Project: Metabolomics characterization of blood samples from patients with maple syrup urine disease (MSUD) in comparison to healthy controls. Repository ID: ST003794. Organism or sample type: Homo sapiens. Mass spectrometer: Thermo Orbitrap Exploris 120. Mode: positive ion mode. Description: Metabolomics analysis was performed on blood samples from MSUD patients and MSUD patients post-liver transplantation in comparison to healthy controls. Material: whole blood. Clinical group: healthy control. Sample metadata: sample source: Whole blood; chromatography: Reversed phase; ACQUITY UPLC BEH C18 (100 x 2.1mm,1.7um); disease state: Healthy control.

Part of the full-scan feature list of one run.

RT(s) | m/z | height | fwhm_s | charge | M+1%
35 | 157.0244 | 1.8e5 | 2 | - | -
35 | 230.1135 | 1.1e6 | 3 | - | -
35 | 286.1031 | 5.3e5 | 3 | - | -
35 | 242.1135 | 4.9e5 | 4 | - | -
35 | 753.1635 | 4.6e5 | 2 | - | -
35 | 337.1603 | 3.7e5 | 2 | - | -
35 | 294.1100 | 3.6e5 | 5 | - | -
35 | 231.1341 | 3.6e5 | 2 | - | -
35 | 87.0442 | 2.7e5 | 4 | - | -
35 | 691.0117 | 2.7e5 | 3 | - | -
35 | 73.5255 | 2.3e5 | 4 | - | -
35 | 607.1713 | 1.8e5 | 4 | - | -
35 | 204.0979 | 1.7e5 | 4 | - | -
35 | 676.0743 | 1.6e5 | 4 | - | -
36 | 129.0548 | 1.1e6 | 3 | - | -
36 | 189.1234 | 4.2e5 | 2 | - | -
36 | 99.0443 | 3.8e5 | 4 | - | -
36 | 939.1934 | 3.7e5 | 4 | - | -
36 | 443.9863 | 2.8e5 | 4 | - | -
36 | 255.0379 | 2.6e5 | 5 | - | -
36 | 219.0861 | 2.2e5 | 4 | - | -
36 | 161.0921 | 2.1e5 | 2 | - | -
36 | 239.0638 | 2.1e5 | 4 | - | -
36 | 238.0920 | 1.7e5 | 4 | - | -
36 | 332.1451 | 4.7e5 | 3 | - | -
36 | 562.0841 | 4.6e5 | 3 | - | -
36 | 854.1750 | 3.0e5 | 3 | - | -
36 | 700.0142 | 2.7e5 | 3 | - | -
36 | 179.6300 | 8.9e5 | 1 | - | -
36 | 272.1064 | 7.8e5 | 2 | - | -
36 | 585.1890 | 7.5e5 | 5 | - | -
36 | 69.0334 | 6.4e5 | 3 | - | -
36 | 119.0857 | 5.2e5 | 9 | - | -
36 | 187.0576 | 4.2e5 | 4 | - | -
36 | 518.2961 | 3.7e5 | 3 | - | -
36 | 162.0761 | 2.9e5 | 3 | - | -
36 | 165.0758 | 2.1e5 | 4 | - | -
36 | 660.0824 | 2.1e5 | 5 | - | -
36 | 571.0860 | 1.9e5 | 3 | - | -
36 | 350.0155 | 1.1e6 | 5 | - | -
